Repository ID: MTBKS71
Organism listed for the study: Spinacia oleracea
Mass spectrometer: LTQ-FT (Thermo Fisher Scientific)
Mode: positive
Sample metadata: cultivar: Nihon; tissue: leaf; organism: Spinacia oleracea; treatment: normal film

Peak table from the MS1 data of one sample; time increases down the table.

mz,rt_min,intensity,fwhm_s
223.732,22.01,1.6e5,5
958.680,22.01,1.1e5,7
958.430,22.01,1.1e5,7
335.596,22.01,8.1e4,7
959.180,22.01,5.3e4,9
336.092,22.01,3.6e4,7
958.180,22.01,3.4e4,9
614.312,22.01,3.3e4,13
1319.416,22.04,5.4e4,6
235.181,22.07,1.5e5,25
593.246,22.07,5.8e4,8
473.203,22.07,4.3e4,10
691.109,22.07,3.4e4,15
649.235,22.10,8.2e5,10
666.262,22.10,2.0e5,8
937.170,22.10,6.5e4,8
295.093,22.10,6.2e4,10
936.919,22.10,4.7e4,8
926.417,22.17,8.3e4,8
926.167,22.17,7.7e4,8
925.916,22.17,4.3e4,8
1118.727,22.20,4.8e4,272
949.262,22.27,5.5e5,8
1009.285,22.33,6.0e4,10
681.261,22.33,5.9e4,8
519.208,22.33,3.0e4,8
481.317,22.37,2.4e5,8
979.273,22.37,2.3e5,8
235.181,22.37,1.4e5,10
445.296,22.37,9.3e4,8
463.306,22.37,6.5e4,8
637.214,22.37,4.4e4,8
771.273,22.47,3.2e4,10
949.261,22.50,1.1e6,8
474.630,22.50,5.0e4,8
540.948,22.50,3.5e4,20
235.181,22.53,1.4e5,35
757.184,22.60,5.8e4,8
1069.342,22.63,3.2e4,8
979.271,22.70,2.0e6,8
489.635,22.70,1.1e5,8
996.300,22.70,3.9e4,8
415.216,22.73,5.6e4,6
811.919,22.80,3.2e4,66
841.352,22.83,5.6e4,7
495.114,22.89,3.2e5,7
810.416,22.89,2.4e5,786
415.216,22.92,3.7e4,9
803.204,22.95,6.5e5,13
609.219,22.95,3.9e4,7
252.087,22.98,8.1e4,9
455.192,22.98,6.0e4,9
457.207,23.04,9.7e4,9
965.259,23.04,3.4e4,7
833.214,23.17,1.0e6,10
416.606,23.17,4.9e4,10
235.181,23.30,1.3e5,8
839.337,23.30,3.2e4,8
1281.578,23.40,4.1e5,10
827.408,23.40,4.7e4,10
1282.081,23.40,4.5e4,6
1298.606,23.40,4.2e4,10
589.192,23.43,5.4e5,10
624.230,23.43,5.3e4,10
695.365,23.43,5.2e4,8
519.333,23.43,3.4e4,10
1149.536,23.47,1.1e5,10
1083.358,23.47,7.9e4,10
979.274,23.47,5.0e4,8
467.159,23.50,6.3e4,10
591.208,23.54,5.7e4,6
609.219,23.60,1.2e5,10
810.918,23.66,1.9e5,222
609.282,23.73,3.0e5,183
540.613,23.76,3.8e4,114
431.192,23.82,2.3e5,8
448.218,23.82,7.4e4,10
861.377,23.82,5.8e4,8
269.139,23.82,3.3e4,10
473.202,23.89,9.0e4,9
490.229,23.89,3.9e4,7
1251.568,23.92,3.5e4,7
291.098,23.95,3.8e4,11
817.219,24.04,9.0e5,8
553.250,24.04,3.7e4,8
408.609,24.04,3.6e4,8
540.613,24.10,3.7e4,29
847.229,24.23,2.1e6,8
423.614,24.23,9.7e4,8
282.417,24.23,3.5e4,6
1083.359,24.23,3.0e4,10
817.221,24.30,3.5e5,8
509.130,24.30,8.6e4,8
235.181,24.40,1.5e5,39
693.278,24.40,5.6e4,10
509.093,24.40,4.3e4,10
592.204,24.46,5.8e4,9
979.449,24.50,3.4e4,29
697.293,24.53,9.8e4,7
366.176,24.53,7.5e4,7
331.139,24.53,3.9e4,7
495.187,24.53,3.8e4,9
704.241,24.53,3.4e4,9
1353.267,24.62,3.2e4,14
1032.228,24.69,1.0e5,12
1015.202,24.69,8.3e4,16
677.136,24.69,6.2e4,18
823.173,24.69,5.4e4,12
485.109,24.69,4.4e4,12
1370.294,24.69,3.1e4,14
655.152,24.69,3.1e4,8
694.163,24.72,1.5e5,12
947.346,24.72,4.2e4,24
847.230,24.76,6.0e4,8
979.951,24.76,3.6e4,29
540.613,24.86,3.6e4,20
789.772,25.04,3.8e4,12
235.181,25.06,1.5e5,18
523.080,25.06,3.5e4,7
523.108,25.09,8.1e6,10
1045.212,25.09,1.1e6,11
261.554,25.09,2.6e5,10
174.372,25.09,2.0e5,8
261.557,25.09,9.7e4,8
691.077,25.09,4.5e4,11
614.293,25.09,4.2e4,11
552.865,25.09,3.7e4,10
789.799,25.09,3.4e4,10
262.056,25.09,3.2e4,8
174.707,25.09,3.1e4,6
523.097,25.12,2.2e5,11
522.603,25.12,3.8e4,11
1131.387,25.17,3.4e4,18
614.283,25.17,3.1e4,20
691.064,25.20,3.1e4,21
540.613,25.53,4.3e4,47
755.335,25.53,3.4e4,9
679.299,25.56,2.5e5,9
523.146,25.71,6.0e4,9
235.180,25.76,1.4e5,16
507.114,25.79,4.4e5,8
537.124,25.95,4.4e6,11
1073.242,25.95,1.1e6,9
268.562,25.95,1.7e5,11
235.181,25.95,1.6e5,71
179.044,25.95,9.3e4,11
1145.403,25.95,6.4e4,14
268.565,25.95,5.0e4,9
536.619,25.95,4.2e4,9
614.320,25.98,3.3e4,5
691.109,25.98,3.2e4,7
235.181,26.01,1.4e5,9
572.265,26.07,7.7e4,7
677.283,26.09,1.0e5,8
762.349,26.24,4.0e4,7
850.365,26.29,3.2e4,9
540.948,26.35,4.4e4,57
1123.682,26.35,3.2e4,54
1397.626,26.48,8.0e4,9
765.299,26.54,6.1e4,7
1265.583,26.60,5.8e4,9
235.181,26.63,1.1e5,9
1118.726,26.69,5.0e4,100
609.146,26.72,5.0e4,9
1265.583,26.97,4.6e5,10
1282.610,26.97,6.6e4,10
1266.085,26.97,6.0e4,10
679.370,26.97,4.7e4,10
1103.530,26.97,3.1e4,10
609.146,27.01,3.3e4,10
1133.542,27.10,1.9e5,10
1150.568,27.10,4.5e4,10
825.429,27.10,4.1e4,8
1367.616,27.29,3.9e4,7
1087.745,27.41,5.9e4,16
932.210,27.41,5.0e4,14
932.353,27.44,1.0e5,12
932.640,27.44,9.7e4,14
1235.574,27.44,5.3e4,9
932.782,27.47,7.6e4,12
933.068,27.47,3.1e4,16
932.497,27.50,1.1e5,14
932.927,27.50,5.1e4,16
1087.579,27.50,4.7e4,14
1088.078,27.50,4.1e4,16
235.181,27.61,1.4e5,14
521.093,27.64,2.9e6,10
1041.182,27.64,4.9e5,10
260.546,27.64,1.0e5,8
173.700,27.64,5.5e4,7
691.093,27.64,3.5e4,7
614.274,27.67,3.2e4,13
1235.573,27.89,1.7e5,7
1252.599,27.89,3.4e4,9
1103.531,28.09,6.6e4,9
235.181,28.28,1.3e5,14
811.920,28.28,3.9e4,563
505.098,28.46,3.0e5,10
535.109,28.56,1.4e6,10
1069.211,28.56,2.3e5,8
235.181,28.56,1.3e5,13
267.554,28.56,4.4e4,7
823.376,28.62,3.4e4,20
344.150,28.90,4.1e4,9
969.151,28.99,7.3e4,18
808.294,29.02,1.8e5,16
600.296,29.02,1.6e5,9
969.552,29.02,1.0e5,19
969.352,29.02,9.5e4,18
969.752,29.02,8.0e4,14
968.949,29.02,3.8e4,11
1409.628,29.02,3.7e4,9
807.960,29.05,3.0e5,14
807.793,29.05,1.9e5,16
235.181,29.05,1.6e5,35
807.626,29.05,7.9e4,19
969.953,29.05,4.0e4,19
1012.771,29.14,3.4e4,18
844.310,29.17,1.4e5,18
1013.572,29.17,3.2e4,16
235.181,29.20,1.4e5,11
1013.172,29.20,5.1e4,19
1012.972,29.20,4.8e4,21
1013.372,29.20,4.1e4,19
844.143,29.23,9.4e4,21
843.975,29.23,3.4e4,19
607.131,29.56,3.1e4,9
669.146,29.89,1.1e5,9
1045.168,30.07,4.9e4,12
1044.966,30.13,4.4e4,16
1045.368,30.13,3.5e4,16
1045.567,30.13,3.0e4,14
699.157,30.19,3.8e5,9
350.117,30.43,3.0e4,42
235.181,30.55,1.3e5,7
683.162,30.86,3.1e4,9
810.917,30.98,2.5e5,968
235.181,30.98,1.3e5,13
713.173,31.19,1.5e5,9
235.181,31.19,1.4e5,7
992.958,31.25,1.9e5,16
235.181,31.25,1.5e5,49
993.358,31.25,1.3e5,18
992.556,31.25,4.9e4,20
1241.197,31.25,3.7e4,18
993.158,31.28,2.1e5,16
992.756,31.28,1.5e5,16
993.559,31.28,9.0e4,18
811.419,31.45,1.1e5,670
350.117,31.48,3.2e4,32
683.162,31.51,5.9e4,9
803.461,32.15,3.6e4,19
1004.325,32.19,2.3e5,17
1004.075,32.19,1.8e5,17
1004.827,32.19,1.1e5,17
1003.824,32.19,8.0e4,19
803.662,32.19,4.7e4,19
803.862,32.19,3.1e4,20
235.181,32.22,1.6e5,64
667.131,32.43,3.5e4,11
810.416,32.65,2.9e5,967
522.356,32.65,4.4e4,62
697.141,32.79,1.6e5,10
649.344,33.07,2.2e5,11
666.371,33.07,8.8e4,9
316.285,33.07,6.4e4,7
631.334,33.07,4.9e4,7
235.181,33.18,1.4e5,13
235.181,33.55,1.4e5,11
235.181,33.61,1.5e5,33
649.344,33.67,3.9e5,7
666.371,33.67,1.3e5,11
711.157,33.85,4.1e4,11
681.146,34.22,6.2e4,9
361.092,34.22,3.2e4,11
1276.924,34.34,3.5e4,13
235.181,34.68,1.4e5,13
839.429,34.71,5.9e4,9
825.392,34.74,4.3e4,33
336.290,34.92,3.1e4,9
235.181,34.95,1.5e5,44
395.243,35.81,3.7e4,9
1092.320,36.02,1.7e5,10
235.181,36.02,1.5e5,45
1092.070,36.02,1.4e5,12
1092.822,36.02,9.1e4,10
1091.819,36.06,5.7e4,10
1455.423,36.06,4.0e4,10
677.375,36.31,1.4e6,10
694.402,36.31,3.1e5,12
659.366,36.31,2.1e5,12
235.181,36.31,1.6e5,26
1353.747,36.31,9.4e4,8
515.322,36.31,8.3e4,10
497.312,36.31,8.3e4,10
1370.775,36.31,4.8e4,10
338.687,36.31,4.7e4,10
1285.653,36.31,3.7e4,12
353.269,36.31,3.7e4,10
809.397,36.38,1.4e5,26
1232.361,36.42,9.9e4,12
823.377,36.49,1.1e5,27
235.181,36.59,1.4e5,11
762.213,36.62,3.0e4,11
487.291,36.89,4.9e4,11
469.281,36.89,4.4e4,9
677.375,36.98,2.1e6,11
253.086,36.98,1.9e6,7
694.402,36.98,3.8e5,14
1353.747,36.98,2.8e5,9
515.322,36.98,2.4e5,13
659.365,36.98,9.9e4,13
1370.773,36.98,7.9e4,11
353.269,36.98,7.4e4,11
338.687,36.98,5.8e4,11
1285.651,36.98,5.3e4,13
126.543,36.98,4.9e4,7
691.066,36.98,4.9e4,11
614.283,36.98,4.6e4,11
789.789,36.98,4.0e4,14
225.796,36.98,3.7e4,9
736.413,36.98,3.3e4,11
699.358,36.98,3.2e4,13
253.082,37.01,5.1e4,9
552.856,37.01,4.0e4,7
505.165,37.04,1.7e5,11
929.455,37.04,7.3e4,9
691.052,37.04,3.5e4,10
789.771,37.04,3.0e4,11
253.086,37.07,2.0e6,9
614.293,37.10,3.4e4,5
126.543,37.10,3.3e4,7
235.181,37.18,1.1e5,6
476.278,37.41,1.7e5,11
599.411,37.41,4.0e4,16
962.564,37.44,4.0e4,7
487.291,37.47,2.0e5,9
504.318,37.47,8.7e4,11
364.321,37.59,2.3e5,9
476.278,38.05,4.7e5,12
679.391,38.44,3.8e4,11
235.181,38.47,1.6e5,84
540.613,38.74,8.1e4,255
518.325,39.04,2.5e5,11
679.391,39.19,6.2e4,11
423.275,39.40,2.3e5,11
620.365,39.40,8.5e4,11
1102.823,39.75,6.6e4,13
1102.573,39.75,4.7e4,13
518.325,39.78,5.7e5,13
1103.324,39.80,3.9e4,13
478.293,39.83,4.2e5,11
235.181,39.83,1.6e5,95
599.411,39.93,1.6e5,10
655.391,40.02,2.6e5,11
672.418,40.02,8.1e4,11
637.381,40.02,4.0e4,11
478.293,40.53,7.7e5,10
955.582,40.53,4.7e4,8
235.181,40.61,1.4e5,12
497.312,40.76,7.4e4,11
515.322,40.76,7.3e4,9
532.349,40.76,5.8e4,13
235.181,40.79,1.5e5,28
655.391,40.94,2.1e5,13
672.418,40.94,9.1e4,13
756.556,41.04,3.1e4,404
235.181,41.07,1.4e5,11
515.322,41.35,9.0e5,12
532.349,41.35,2.6e5,16
1029.639,41.35,2.5e5,10
353.269,41.35,1.4e5,12
1046.667,41.35,1.4e5,12
1123.599,41.35,6.5e4,12
574.360,41.35,3.3e4,12
497.312,41.38,7.9e4,16
864.434,41.38,3.3e4,16
423.275,41.42,3.2e4,10
583.415,41.72,6.8e5,11
454.294,41.82,5.0e4,10
681.407,41.94,3.0e4,16
732.555,41.98,4.2e4,437
520.341,42.18,3.4e5,14
235.181,42.27,1.2e5,9
483.273,42.67,5.8e4,38
454.293,42.78,8.8e5,12
907.581,42.81,6.1e4,12
936.560,42.81,4.7e4,14
782.572,42.93,5.5e4,381
235.181,42.96,1.3e5,14
480.309,43.14,3.1e4,12
520.340,43.16,4.9e5,15
1128.618,43.22,3.1e4,15
540.948,43.68,7.2e4,253
480.309,44.04,1.2e5,18
235.181,44.07,1.1e5,11
235.181,44.44,1.2e5,11
736.493,44.82,3.3e4,76
235.181,45.27,1.5e5,82
1119.731,45.90,5.3e4,185
